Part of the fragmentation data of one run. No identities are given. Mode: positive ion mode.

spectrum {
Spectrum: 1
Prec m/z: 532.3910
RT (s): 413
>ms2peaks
[530.381, 6] | [529.336, 5] | [425.312, 8]
[368.272, 4] | [367.268, 8] | [349.258, 3]
[310.244, 4] | [291.219, 9] | [253.187, 4]
[233.175, 26] | [204.153, 42] | [195.148, 3]
[175.134, 67] | [166.129, 32] | [160.046, 5]
[157.121, 12] | [147.033, 3] | [146.113, 5]
[137.106, 66] | [133.084, 14] | [118.094, 9]
[117.091, 71] | [115.074, 20] | [108.085, 100]
[101.094, 10] | [99.080, 24] | [89.058, 4]
[87.042, 24]
}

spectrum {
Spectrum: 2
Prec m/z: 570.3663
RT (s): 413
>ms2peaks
[570.365, 100] | [568.390, 12] | [568.326, 4]
[568.064, 3] | [567.890, 16] | [567.441, 2]
[567.386, 6] | [567.348, 7] | [559.892, 4]
[559.376, 9] | [555.280, 3] | [545.332, 2]
[461.266, 3] | [411.362, 9] | [385.308, 6]
[298.172, 4] | [265.166, 3] | [232.125, 2]
[221.159, 3] | [216.977, 2] | [210.118, 4]
[188.105, 2] | [177.111, 4] | [166.090, 7]
[144.077, 4] | [141.165, 4] | [133.086, 3]
[89.058, 11]
}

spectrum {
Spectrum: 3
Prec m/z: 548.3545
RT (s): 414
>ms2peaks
[548.353, 100] | [546.377, 9] | [546.296, 1]
[545.873, 8] | [545.694, 1] | [545.401, 21]
[537.871, 4] | [537.365, 5] | [526.297, 1]
[516.374, 1] | [439.265, 2] | [389.249, 1]
[377.216, 1] | [308.226, 1] | [276.156, 2]
[264.203, 1] | [254.145, 2] | [232.132, 3]
[210.118, 2] | [188.104, 3] | [177.113, 1]
[175.107, 1] | [144.074, 2] | [133.083, 3]
[117.091, 1] | [97.100, 2] | [89.058, 2]
[81.028, 2]
}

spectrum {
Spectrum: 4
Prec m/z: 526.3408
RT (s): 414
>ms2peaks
[526.341, 100] | [524.335, 4] | [523.830, 5]
[523.337, 6] | [516.850, 1] | [516.369, 1]
[515.856, 5] | [515.345, 4] | [417.739, 1]
[417.243, 2] | [377.215, 2] | [333.195, 1]
[308.235, 1] | [286.721, 1] | [285.277, 1]
[276.165, 2] | [254.142, 2] | [243.147, 1]
[210.117, 4] | [188.103, 4] | [177.111, 3]
[166.093, 3] | [160.045, 2] | [155.100, 1]
[133.083, 2] | [89.058, 6] | [85.098, 1]
[83.084, 1]
}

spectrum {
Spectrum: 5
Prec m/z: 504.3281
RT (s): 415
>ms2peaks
[504.327, 100] | [502.379, 4] | [502.330, 4]
[501.840, 3] | [501.459, 1] | [501.373, 10]
[501.342, 8] | [494.338, 1] | [493.839, 2]
[493.338, 3] | [465.291, 1] | [443.312, 1]
[395.729, 1] | [395.225, 4] | [377.215, 1]
[308.237, 1] | [298.173, 1] | [276.156, 2]
[254.140, 1] | [232.128, 2] | [210.117, 3]
[188.102, 2] | [177.111, 2] | [166.091, 2]
[155.097, 1] | [133.084, 5] | [89.058, 4]
[85.101, 1]
}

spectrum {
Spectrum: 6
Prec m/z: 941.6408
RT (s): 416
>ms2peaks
[941.642, 100] | [939.608, 1] | [938.689, 2]
[937.689, 5] | [936.692, 1] | [479.314, 1]
[466.343, 2] | [465.334, 4] | [197.223, 1]
[177.111, 1] | [133.085, 1] | [89.058, 2]
}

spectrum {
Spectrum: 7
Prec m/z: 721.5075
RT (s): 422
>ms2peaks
[721.507, 100] | [718.562, 1]
}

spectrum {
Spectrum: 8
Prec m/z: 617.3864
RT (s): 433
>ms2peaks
[617.382, 100] | [615.727, 18] | [615.376, 6]
[610.388, 3] | [610.057, 4] | [558.015, 3]
[540.002, 10] | [477.986, 5] | [475.991, 5]
[455.985, 3] | [413.978, 4] | [393.970, 4]
[333.189, 3] | [331.954, 4] | [289.945, 4]
[287.945, 3] | [276.158, 4] | [269.935, 3]
[243.941, 3] | [232.129, 5] | [227.928, 3]
[210.115, 4] | [188.103, 4] | [177.112, 6]
[166.089, 5] | [133.086, 10] | [89.058, 14]
[85.099, 4]
}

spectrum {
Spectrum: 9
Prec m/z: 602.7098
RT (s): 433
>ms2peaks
[602.707, 100] | [601.051, 14] | [600.702, 7]
[600.425, 3] | [599.425, 3] | [595.718, 8]
[595.380, 5] | [505.338, 3] | [447.303, 3]
[377.213, 5] | [375.197, 3] | [339.902, 3]
[273.187, 3] | [215.146, 4] | [210.115, 5]
[188.105, 4] | [186.126, 6] | [182.060, 3]
[177.113, 7] | [175.134, 4] | [166.091, 4]
[157.103, 4] | [144.077, 7] | [138.033, 3]
[133.085, 7] | [117.089, 11] | [89.058, 12]
}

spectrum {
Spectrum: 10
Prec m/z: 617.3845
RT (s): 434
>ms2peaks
[617.382, 100] | [615.727, 27] | [615.443, 7]
[615.373, 12] | [610.389, 6] | [558.014, 9]
[540.004, 26] | [477.989, 12] | [475.990, 13]
[455.992, 8] | [413.976, 12] | [393.970, 11]
[391.974, 7] | [373.961, 6] | [331.951, 10]
[291.939, 7] | [290.927, 8] | [289.943, 11]
[287.947, 7] | [269.938, 7] | [267.942, 7]
[247.933, 10] | [229.921, 6] | [177.113, 9]
[144.077, 6] | [133.086, 6] | [117.089, 7]
[89.059, 9]
}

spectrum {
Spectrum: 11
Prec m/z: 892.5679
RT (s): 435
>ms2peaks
[892.566, 100] | [890.594, 27] | [890.089, 19]
[889.589, 2] | [888.637, 2] | [888.531, 2]
[883.087, 1] | [882.084, 2] | [881.574, 3]
[864.507, 2] | [860.575, 2] | [859.585, 2]
[857.585, 1] | [453.340, 2] | [451.331, 1]
[441.340, 1] | [423.319, 2] | [413.341, 2]
[401.453, 1] | [333.188, 2] | [283.261, 3]
[235.038, 2] | [204.072, 1] | [177.111, 2]
[166.090, 2] | [144.077, 3] | [133.085, 2]
[89.058, 5]
}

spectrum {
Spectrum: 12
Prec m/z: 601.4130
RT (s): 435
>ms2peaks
[599.497, 32] | [598.486, 70] | [596.049, 18]
[595.385, 18] | [584.338, 19] | [584.007, 22]
[581.463, 18] | [563.378, 22] | [505.335, 19]
[447.292, 47] | [291.217, 18] | [273.186, 36]
[257.247, 20] | [244.166, 64] | [233.176, 45]
[215.147, 76] | [210.118, 16] | [186.125, 96]
[177.116, 18] | [175.132, 46] | [166.091, 32]
[157.104, 34] | [141.165, 24] | [133.086, 22]
[117.090, 100] | [99.079, 27] | [89.058, 35]
[81.030, 33]
}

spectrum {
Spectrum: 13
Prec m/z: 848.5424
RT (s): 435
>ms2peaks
[848.541, 100] | [846.564, 30] | [846.063, 30]
[845.536, 2] | [845.087, 1] | [844.582, 1]
[838.554, 1] | [838.051, 1] | [837.546, 1]
[377.216, 1] | [375.196, 1] | [265.165, 1]
[221.141, 1] | [177.114, 2] | [166.090, 1]
[133.086, 3] | [89.058, 2]
}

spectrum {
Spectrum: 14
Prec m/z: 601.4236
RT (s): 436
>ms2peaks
[601.428, 11] | [598.486, 8] | [584.663, 9]
[564.380, 10] | [563.375, 20] | [505.333, 19]
[487.320, 8] | [448.296, 8] | [447.294, 25]
[389.253, 16] | [332.211, 7] | [331.211, 13]
[313.193, 10] | [302.207, 7] | [291.212, 12]
[273.187, 26] | [244.166, 41] | [233.175, 17]
[215.145, 43] | [206.141, 9] | [186.125, 100]
[177.118, 7] | [175.133, 34] | [157.101, 33]
[117.089, 55] | [101.095, 8] | [99.079, 22]
[81.029, 23]
}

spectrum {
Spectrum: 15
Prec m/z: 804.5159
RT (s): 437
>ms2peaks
[804.515, 100] | [802.537, 29] | [802.037, 31]
[801.508, 1] | [801.066, 1] | [800.554, 1]
[794.522, 1] | [794.025, 2] | [793.525, 3]
[388.281, 1] | [377.212, 1] | [313.310, 1]
[309.193, 1] | [265.165, 1] | [221.139, 1]
[184.074, 1] | [177.113, 2] | [144.076, 1]
[133.086, 3] | [117.090, 1] | [89.058, 2]
}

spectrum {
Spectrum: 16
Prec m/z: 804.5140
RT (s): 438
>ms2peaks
[804.514, 100] | [802.537, 20] | [802.036, 19]
[801.508, 1] | [800.559, 1] | [794.523, 1]
[794.028, 2] | [793.514, 1] | [789.455, 1]
[772.020, 1] | [421.240, 1] | [377.219, 1]
[333.188, 1] | [283.263, 1] | [249.045, 1]
[221.137, 1] | [204.073, 1] | [184.074, 2]
[177.113, 2] | [166.090, 1] | [144.078, 1]
[133.085, 3] | [89.059, 2]
}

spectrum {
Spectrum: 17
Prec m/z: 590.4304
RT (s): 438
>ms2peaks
[588.357, 10] | [588.039, 6] | [483.357, 6]
[465.340, 5] | [411.358, 10] | [407.299, 7]
[367.270, 8] | [320.738, 7] | [292.211, 8]
[291.223, 13] | [262.197, 14] | [234.179, 6]
[233.175, 71] | [204.153, 39] | [195.147, 15]
[175.134, 96] | [173.117, 9] | [166.127, 54]
[157.122, 27] | [146.112, 10] | [137.107, 100]
[117.090, 65] | [115.074, 21] | [108.085, 78]
[101.094, 13] | [99.079, 34] | [87.041, 18]
[79.064, 7]
}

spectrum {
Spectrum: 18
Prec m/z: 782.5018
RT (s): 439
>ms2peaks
[782.501, 100] | [780.527, 20] | [780.024, 20]
[779.548, 5] | [778.552, 1] | [772.520, 1]
[772.003, 1] | [771.505, 2] | [749.997, 1]
[749.499, 1] | [421.241, 1] | [377.213, 1]
[333.186, 1] | [221.136, 1] | [204.073, 1]
[177.113, 2] | [166.090, 1] | [144.078, 2]
[133.086, 3] | [117.090, 1] | [89.059, 5]
[85.101, 1]
}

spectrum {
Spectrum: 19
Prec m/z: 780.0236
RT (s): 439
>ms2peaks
[780.024, 100] | [778.466, 4] | [778.045, 13]
[777.961, 4] | [777.540, 22] | [777.455, 6]
[776.956, 15] | [776.455, 27] | [772.015, 4]
[771.508, 10] | [769.542, 4] | [754.955, 4]
[754.432, 6] | [749.517, 3] | [745.420, 3]
[567.302, 3] | [421.236, 3] | [377.210, 4]
[333.187, 4] | [221.142, 6] | [177.112, 13]
[166.092, 5] | [133.085, 24] | [117.090, 6]
[89.058, 18] | [85.101, 3]
}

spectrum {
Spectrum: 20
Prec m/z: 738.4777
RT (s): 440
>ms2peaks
[738.475, 100] | [736.500, 19] | [735.997, 23]
[735.519, 2] | [735.467, 2] | [728.492, 1]
[727.986, 2] | [727.486, 2] | [615.360, 1]
[377.217, 1] | [357.337, 1] | [333.189, 1]
[313.310, 1] | [287.176, 1] | [265.164, 1]
[243.151, 1] | [232.131, 1] | [221.138, 2]
[199.125, 1] | [177.112, 4] | [155.100, 1]
[144.077, 1] | [133.084, 3] | [117.092, 1]
[89.058, 3] | [87.044, 1] | [85.099, 1]
}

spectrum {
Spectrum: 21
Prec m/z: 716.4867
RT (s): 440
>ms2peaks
[714.985, 40] | [714.485, 74] | [713.983, 100]
[713.455, 10] | [706.473, 8] | [705.976, 7]
[705.469, 15] | [397.240, 5] | [357.341, 6]
[313.312, 14] | [309.190, 8] | [265.165, 13]
[243.151, 20] | [232.128, 6] | [222.147, 5]
[221.139, 28] | [199.125, 17] | [177.112, 47]
[175.094, 6] | [155.099, 6] | [146.094, 8]
[133.085, 53] | [124.079, 8] | [117.090, 10]
[102.067, 7] | [89.058, 48] | [87.042, 5]
[85.100, 7]
}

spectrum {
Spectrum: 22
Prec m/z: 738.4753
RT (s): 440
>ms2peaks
[738.475, 100] | [736.498, 24] | [735.997, 33]
[735.519, 2] | [735.471, 1] | [728.485, 1]
[727.982, 2] | [727.484, 3] | [377.219, 1]
[344.255, 1] | [243.151, 1] | [221.138, 1]
[177.113, 2] | [166.090, 1] | [144.076, 1]
[133.086, 2] | [89.058, 2]
}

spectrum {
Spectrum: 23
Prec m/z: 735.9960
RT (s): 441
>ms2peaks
[735.997, 100] | [734.023, 11] | [733.517, 12]
[733.442, 4] | [732.931, 9] | [732.434, 8]
[728.488, 6] | [727.983, 7] | [727.486, 10]
[725.506, 4] | [725.007, 3] | [710.912, 2]
[710.415, 3] | [377.214, 4] | [333.188, 4]
[322.246, 2] | [243.153, 3] | [221.138, 4]
[177.112, 8] | [166.092, 3] | [144.075, 4]
[133.087, 12] | [117.094, 3] | [89.058, 9]
}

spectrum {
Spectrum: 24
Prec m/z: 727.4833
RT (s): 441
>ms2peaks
[727.487, 23] | [725.500, 8] | [725.450, 25]
[724.955, 41] | [724.450, 89] | [723.953, 100]
[723.448, 35] | [711.421, 11] | [710.915, 14]
[710.417, 15] | [377.220, 9] | [357.337, 8]
[344.253, 12] | [322.242, 8] | [313.310, 9]
[298.171, 11] | [276.157, 9] | [265.162, 12]
[254.143, 14] | [232.130, 14] | [210.117, 13]
[188.102, 15] | [177.111, 22] | [166.089, 14]
[133.085, 55] | [117.090, 9] | [89.058, 38]
[87.042, 8]
}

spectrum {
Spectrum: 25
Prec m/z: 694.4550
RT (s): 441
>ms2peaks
[694.448, 100] | [692.472, 15] | [691.969, 22]
[691.496, 5] | [691.436, 2] | [684.465, 1]
[683.958, 2] | [683.456, 3] | [421.244, 1]
[377.216, 1] | [357.339, 1] | [344.250, 1]
[333.190, 1] | [313.312, 1] | [309.191, 1]
[265.162, 1] | [243.152, 1] | [221.139, 2]
[199.125, 2] | [177.111, 4] | [155.099, 1]
[146.093, 1] | [144.076, 1] | [133.085, 6]
[117.090, 2] | [89.058, 4] | [85.101, 1]
[80.055, 1]
}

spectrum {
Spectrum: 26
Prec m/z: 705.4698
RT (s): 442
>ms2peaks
[705.471, 52] | [703.479, 17] | [703.438, 19]
[702.995, 10] | [702.937, 61] | [702.439, 94]
[701.939, 100] | [701.440, 35] | [688.901, 13]
[688.404, 14] | [377.217, 14] | [344.254, 18]
[322.743, 12] | [322.241, 11] | [313.309, 13]
[300.228, 19] | [289.160, 11] | [276.160, 19]
[254.144, 28] | [232.129, 27] | [221.137, 17]
[210.118, 19] | [188.103, 17] | [177.112, 39]
[166.089, 28] | [133.086, 85] | [117.090, 20]
[89.058, 61]
}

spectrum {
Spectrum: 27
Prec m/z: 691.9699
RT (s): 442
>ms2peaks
[691.969, 100] | [689.994, 9] | [689.492, 10]
[684.461, 5] | [683.961, 16] | [683.456, 18]
[680.978, 3] | [421.241, 3] | [377.216, 7]
[366.269, 3] | [344.256, 3] | [333.187, 4]
[313.309, 5] | [265.164, 5] | [243.153, 5]
[221.139, 11] | [199.127, 3] | [199.093, 3]
[177.112, 19] | [166.089, 4] | [155.098, 6]
[144.078, 4] | [133.085, 26] | [117.090, 6]
[97.099, 3] | [89.058, 23] | [85.099, 3]
}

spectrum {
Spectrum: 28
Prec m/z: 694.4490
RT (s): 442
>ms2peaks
[694.448, 100] | [692.471, 20] | [691.971, 27]
[691.495, 2] | [691.442, 1] | [684.461, 1]
[683.958, 3] | [683.457, 4] | [571.330, 1]
[254.141, 1] | [243.155, 1] | [232.130, 1]
[221.140, 2] | [199.125, 1] | [188.103, 1]
[177.111, 3] | [166.092, 1] | [133.086, 4]
[117.091, 1] | [89.058, 3]
}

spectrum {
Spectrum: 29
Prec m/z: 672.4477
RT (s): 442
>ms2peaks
[670.458, 77] | [669.955, 100] | [669.426, 9]
[662.454, 5] | [661.944, 17] | [661.444, 19]
[377.213, 5] | [333.190, 7] | [322.238, 5]
[313.310, 7] | [309.191, 7] | [276.156, 4]
[265.166, 5] | [254.143, 5] | [243.152, 8]
[221.139, 25] | [210.116, 6] | [199.125, 15]
[177.113, 38] | [166.089, 5] | [155.100, 13]
[144.078, 11] | [133.085, 41] | [124.080, 5]
[117.090, 9] | [102.066, 7] | [89.059, 38]
[85.101, 8]
}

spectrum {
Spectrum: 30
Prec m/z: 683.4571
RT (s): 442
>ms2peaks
[683.455, 38] | [681.472, 9] | [681.423, 15]
[680.979, 12] | [680.924, 44] | [680.427, 53]
[679.924, 100] | [679.423, 14] | [666.393, 12]
[571.333, 10] | [388.280, 8] | [366.269, 14]
[357.332, 8] | [344.254, 15] | [322.241, 16]
[313.310, 10] | [276.157, 16] | [254.143, 31]
[232.130, 15] | [221.139, 10] | [210.116, 22]
[188.103, 17] | [177.112, 34] | [175.132, 10]
[166.090, 10] | [133.085, 41] | [117.089, 14]
[89.059, 48]
}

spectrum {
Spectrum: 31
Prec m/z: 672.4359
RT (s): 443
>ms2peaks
[672.435, 100] | [670.458, 15] | [669.956, 23]
[669.426, 1] | [662.446, 1] | [661.948, 3]
[661.443, 5] | [549.822, 1] | [549.315, 1]
[366.270, 1] | [344.255, 1] | [313.309, 1]
[309.189, 1] | [276.156, 1] | [265.165, 1]
[254.141, 1] | [243.152, 1] | [232.130, 1]
[221.137, 1] | [210.117, 1] | [199.126, 1]
[188.103, 1] | [177.112, 3] | [155.099, 1]
[144.077, 1] | [133.085, 4] | [117.091, 1]
[89.058, 3]
}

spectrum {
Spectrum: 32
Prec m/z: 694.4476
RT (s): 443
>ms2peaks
[694.448, 100] | [692.471, 15] | [691.970, 21]
[691.497, 1] | [691.446, 1] | [684.461, 1]
[683.955, 2] | [683.453, 3] | [661.956, 1]
[661.437, 1] | [421.239, 1] | [377.217, 1]
[366.267, 1] | [333.189, 1] | [313.308, 1]
[300.231, 1] | [276.156, 1] | [265.167, 1]
[232.130, 1] | [221.142, 1] | [210.116, 1]
[188.107, 1] | [177.113, 2] | [166.090, 1]
[144.076, 2] | [133.083, 3] | [117.088, 1]
[89.058, 2]
}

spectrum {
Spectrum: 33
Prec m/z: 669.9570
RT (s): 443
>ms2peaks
[669.957, 100] | [667.983, 9] | [667.480, 12]
[667.429, 3] | [666.419, 3] | [666.395, 4]
[662.445, 7] | [661.944, 19] | [661.446, 22]
[659.463, 5] | [658.966, 9] | [377.217, 5]
[344.254, 4] | [313.312, 4] | [265.165, 5]
[254.143, 4] | [232.130, 5] | [221.139, 9]
[210.119, 4] | [184.071, 4] | [177.113, 15]
[166.090, 4] | [155.098, 4] | [144.075, 5]
[133.085, 28] | [117.090, 7] | [89.059, 22]
[85.101, 4]
}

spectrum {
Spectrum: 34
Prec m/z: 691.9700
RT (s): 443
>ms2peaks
[691.971, 100] | [690.408, 9] | [689.992, 11]
[689.492, 15] | [689.402, 18] | [688.907, 30]
[688.405, 18] | [684.461, 7] | [683.962, 13]
[683.448, 17] | [680.972, 7] | [673.377, 7]
[667.386, 16] | [666.888, 21] | [666.390, 24]
[662.442, 7] | [661.950, 11] | [661.445, 10]
[644.390, 6] | [421.245, 5] | [313.312, 6]
[265.167, 5] | [254.143, 7] | [232.127, 10]
[177.114, 19] | [166.089, 7] | [133.086, 25]
[89.057, 18]
}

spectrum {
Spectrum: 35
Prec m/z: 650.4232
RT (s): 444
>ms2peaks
[650.422, 100] | [648.445, 13] | [647.944, 20]
[647.466, 1] | [647.415, 2] | [640.433, 1]
[639.932, 3] | [639.432, 4] | [527.306, 1]
[377.217, 1] | [313.310, 1] | [298.173, 1]
[265.167, 1] | [254.143, 1] | [243.154, 1]
[232.131, 1] | [221.138, 3] | [210.118, 1]
[208.137, 1] | [199.126, 2] | [188.105, 1]
[186.125, 1] | [177.112, 4] | [166.091, 1]
[155.099, 1] | [133.086, 4] | [117.090, 1]
[89.058, 4]
}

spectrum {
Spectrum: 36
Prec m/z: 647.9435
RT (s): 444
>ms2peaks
[647.942, 100] | [645.969, 6] | [645.466, 7]
[640.435, 7] | [639.933, 20] | [639.431, 23]
[637.453, 5] | [636.952, 5] | [527.307, 6]
[357.333, 3] | [344.253, 3] | [313.310, 4]
[276.153, 4] | [265.166, 3] | [243.151, 4]
[232.131, 5] | [221.139, 9] | [210.116, 3]
[199.126, 6] | [188.104, 4] | [177.113, 16]
[166.089, 3] | [155.098, 3] | [144.075, 4]
[133.085, 21] | [117.090, 5] | [89.058, 17]
[85.100, 3]
}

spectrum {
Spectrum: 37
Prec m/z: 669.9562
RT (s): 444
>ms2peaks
[669.956, 100] | [668.402, 7] | [667.982, 9]
[667.468, 8] | [667.384, 12] | [666.891, 15]
[666.391, 20] | [661.943, 18] | [661.439, 14]
[651.369, 5] | [645.383, 6] | [644.878, 9]
[644.375, 9] | [639.432, 6] | [549.311, 5]
[421.251, 5] | [377.210, 6] | [344.255, 6]
[276.157, 6] | [265.168, 6] | [254.141, 6]
[184.074, 11] | [177.111, 22] | [144.078, 8]
[133.085, 18] | [117.089, 5] | [89.058, 16]
[85.101, 5]
}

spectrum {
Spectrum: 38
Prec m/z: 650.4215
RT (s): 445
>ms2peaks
[650.421, 100] | [648.445, 14] | [647.943, 19]
[647.417, 1] | [640.433, 1] | [639.932, 3]
[639.431, 4] | [527.306, 1] | [344.253, 1]
[322.238, 1] | [276.155, 1] | [254.143, 1]
[232.128, 1] | [221.138, 1] | [215.144, 1]
[210.117, 1] | [208.137, 1] | [199.128, 1]
[188.103, 1] | [186.125, 1] | [179.117, 1]
[177.112, 2] | [175.133, 1] | [166.092, 1]
[144.078, 1] | [133.085, 3] | [117.090, 2]
[89.058, 2]
}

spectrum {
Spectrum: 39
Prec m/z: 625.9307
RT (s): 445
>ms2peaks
[625.931, 100] | [624.035, 8] | [623.955, 7]
[623.452, 8] | [623.031, 58] | [622.028, 32]
[617.922, 23] | [617.418, 35] | [615.440, 6]
[614.941, 6] | [505.294, 7] | [366.269, 5]
[344.255, 8] | [333.187, 6] | [322.244, 6]
[313.310, 7] | [276.157, 7] | [254.140, 7]
[243.152, 5] | [221.139, 11] | [210.116, 5]
[199.124, 5] | [177.113, 16] | [144.077, 7]
[133.085, 25] | [117.091, 8] | [89.058, 27]
[85.098, 6]
}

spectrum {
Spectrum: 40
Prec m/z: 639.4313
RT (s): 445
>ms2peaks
[639.436, 27] | [637.450, 11] | [637.399, 21]
[636.899, 44] | [636.397, 91] | [635.899, 100]
[622.863, 13] | [622.365, 16] | [527.809, 11]
[300.227, 13] | [254.145, 17] | [233.174, 26]
[232.129, 25] | [221.137, 15] | [210.118, 11]
[204.156, 13] | [188.105, 18] | [177.114, 31]
[175.131, 30] | [166.129, 15] | [166.092, 14]
[157.120, 11] | [137.105, 17] | [133.086, 39]
[117.090, 31] | [108.086, 12] | [89.058, 44]
[85.100, 15]
}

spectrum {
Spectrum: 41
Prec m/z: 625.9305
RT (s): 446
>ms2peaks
[625.931, 100] | [624.376, 7] | [624.033, 19]
[623.957, 6] | [623.457, 12] | [623.032, 93]
[622.029, 35] | [618.423, 9] | [617.919, 18]
[617.418, 32] | [615.439, 6] | [540.006, 7]
[505.796, 5] | [505.290, 5] | [298.170, 5]
[254.144, 7] | [243.151, 5] | [232.131, 7]
[221.139, 5] | [210.117, 5] | [188.105, 4]
[177.113, 13] | [166.090, 5] | [144.077, 5]
[133.085, 22] | [117.090, 7] | [89.058, 23]
[85.099, 6]
}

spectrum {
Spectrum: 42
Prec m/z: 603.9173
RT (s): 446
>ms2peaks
[603.918, 100] | [601.434, 8] | [596.414, 7]
[595.903, 31] | [595.404, 46] | [593.431, 7]
[592.928, 6] | [483.279, 16] | [377.213, 9]
[357.336, 6] | [344.255, 7] | [322.243, 7]
[313.310, 12] | [298.168, 8] | [254.143, 7]
[243.150, 10] | [232.127, 8] | [221.138, 13]
[210.116, 7] | [199.125, 11] | [188.105, 8]
[177.112, 41] | [166.090, 10] | [155.100, 9]
[133.085, 42] | [124.078, 7] | [89.058, 58]
[87.041, 7]
}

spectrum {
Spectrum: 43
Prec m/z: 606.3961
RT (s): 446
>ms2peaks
[606.396, 100] | [604.418, 9] | [603.917, 11]
[603.386, 1] | [596.406, 1] | [595.906, 4]
[595.404, 5] | [483.782, 1] | [483.279, 1]
[344.254, 1] | [322.244, 1] | [313.310, 1]
[276.157, 1] | [254.143, 1] | [243.153, 1]
[232.130, 1] | [221.138, 2] | [210.116, 1]
[199.125, 1] | [188.103, 1] | [177.112, 3]
[166.090, 1] | [155.100, 1] | [144.078, 1]
[133.085, 4] | [117.090, 1] | [89.058, 3]
}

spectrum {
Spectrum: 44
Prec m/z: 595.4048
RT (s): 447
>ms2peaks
[595.405, 21] | [593.373, 23] | [592.872, 38]
[592.374, 83] | [591.874, 75] | [483.275, 19]
[421.245, 17] | [377.214, 15] | [344.255, 32]
[333.192, 18] | [322.242, 26] | [300.235, 17]
[298.170, 15] | [276.151, 16] | [265.163, 14]
[254.143, 28] | [232.129, 38] | [225.257, 14]
[221.137, 25] | [210.117, 40] | [188.102, 47]
[177.113, 73] | [166.090, 46] | [144.078, 17]
[133.085, 98] | [97.100, 17] | [89.058, 100]
[85.098, 18]
}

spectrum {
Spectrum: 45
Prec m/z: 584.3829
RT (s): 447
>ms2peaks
[584.382, 100] | [582.406, 7] | [581.903, 7]
[581.375, 2] | [574.394, 1] | [573.893, 4]
[573.393, 5] | [461.768, 1] | [461.267, 2]
[344.256, 1] | [313.311, 1] | [298.167, 1]
[276.156, 1] | [265.169, 1] | [254.143, 1]
[243.153, 1] | [232.129, 1] | [221.139, 1]
[210.116, 2] | [199.126, 1] | [188.103, 1]
[177.113, 4] | [166.090, 2] | [155.099, 1]
[144.077, 1] | [133.086, 4] | [89.058, 4]
[85.099, 1]
}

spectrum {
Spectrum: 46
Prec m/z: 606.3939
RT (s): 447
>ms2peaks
[606.395, 100] | [604.419, 9] | [603.917, 10]
[603.437, 1] | [603.378, 2] | [596.411, 1]
[595.907, 3] | [595.402, 5] | [585.327, 1]
[573.396, 2] | [551.882, 1] | [483.283, 1]
[461.266, 1] | [421.240, 1] | [366.273, 1]
[344.253, 1] | [322.243, 1] | [313.308, 1]
[276.161, 1] | [254.141, 1] | [232.131, 2]
[221.141, 1] | [210.116, 1] | [188.103, 1]
[177.114, 2] | [166.089, 1] | [133.086, 3]
[89.058, 3]
}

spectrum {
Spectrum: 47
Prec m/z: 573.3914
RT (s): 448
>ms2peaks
[573.395, 29] | [571.420, 11] | [571.377, 11]
[570.864, 20] | [570.359, 73] | [569.863, 39]
[569.311, 17] | [461.767, 11] | [461.270, 22]
[377.218, 17] | [344.261, 15] | [322.242, 19]
[313.311, 12] | [300.226, 19] | [276.155, 17]
[254.144, 25] | [232.130, 32] | [225.258, 9]
[221.140, 14] | [210.117, 47] | [188.104, 65]
[177.112, 52] | [166.090, 51] | [144.078, 35]
[133.085, 66] | [89.058, 100] | [87.042, 15]
[85.100, 14]
}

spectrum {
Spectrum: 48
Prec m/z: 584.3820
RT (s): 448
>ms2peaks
[584.381, 100] | [582.405, 6] | [581.904, 7]
[581.375, 1] | [574.397, 1] | [573.894, 3]
[573.391, 3] | [551.375, 1] | [461.765, 1]
[461.262, 1] | [439.254, 1] | [344.256, 1]
[276.157, 1] | [254.145, 1] | [232.130, 1]
[210.118, 1] | [199.125, 1] | [188.104, 2]
[177.111, 2] | [166.089, 1] | [155.101, 1]
[144.075, 1] | [133.085, 3] | [131.072, 1]
[117.091, 1] | [89.058, 3] | [87.043, 1]
[85.100, 1]
}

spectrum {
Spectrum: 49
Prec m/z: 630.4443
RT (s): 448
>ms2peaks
[628.911, 23] | [628.408, 38] | [622.420, 8]
[621.421, 22] | [564.378, 9] | [563.374, 26]
[561.362, 10] | [506.339, 8] | [505.334, 27]
[487.321, 8] | [447.293, 33] | [389.250, 38]
[371.245, 9] | [331.214, 15] | [302.709, 11]
[273.188, 44] | [255.158, 11] | [244.167, 50]
[233.175, 22] | [215.145, 66] | [206.141, 8]
[186.124, 100] | [175.132, 39] | [157.102, 30]
[117.090, 66] | [115.073, 11] | [99.079, 24]
[81.029, 20]
}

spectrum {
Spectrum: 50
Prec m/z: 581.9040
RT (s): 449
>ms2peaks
[581.905, 100] | [579.431, 9] | [579.345, 18]
[578.844, 12] | [574.392, 22] | [573.894, 42]
[573.391, 61] | [569.305, 10] | [556.324, 15]
[551.373, 9] | [461.265, 17] | [439.256, 9]
[344.259, 11] | [298.171, 11] | [276.155, 18]
[254.144, 20] | [232.129, 16] | [225.257, 8]
[221.140, 14] | [210.118, 13] | [188.105, 13]
[177.113, 10] | [166.089, 13] | [155.100, 8]
[144.077, 10] | [133.087, 33] | [89.058, 57]
[85.099, 9]
}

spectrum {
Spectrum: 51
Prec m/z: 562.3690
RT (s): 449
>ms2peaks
[562.369, 100] | [560.392, 5] | [559.890, 5]
[559.360, 2] | [552.888, 1] | [552.379, 1]
[551.881, 4] | [551.378, 4] | [439.753, 1]
[439.255, 1] | [366.272, 1] | [276.157, 1]
[254.141, 2] | [232.130, 2] | [221.139, 1]
[210.117, 1] | [199.126, 1] | [188.105, 2]
[177.112, 2] | [166.090, 1] | [155.098, 1]
[144.077, 1] | [133.085, 3] | [89.058, 3]
}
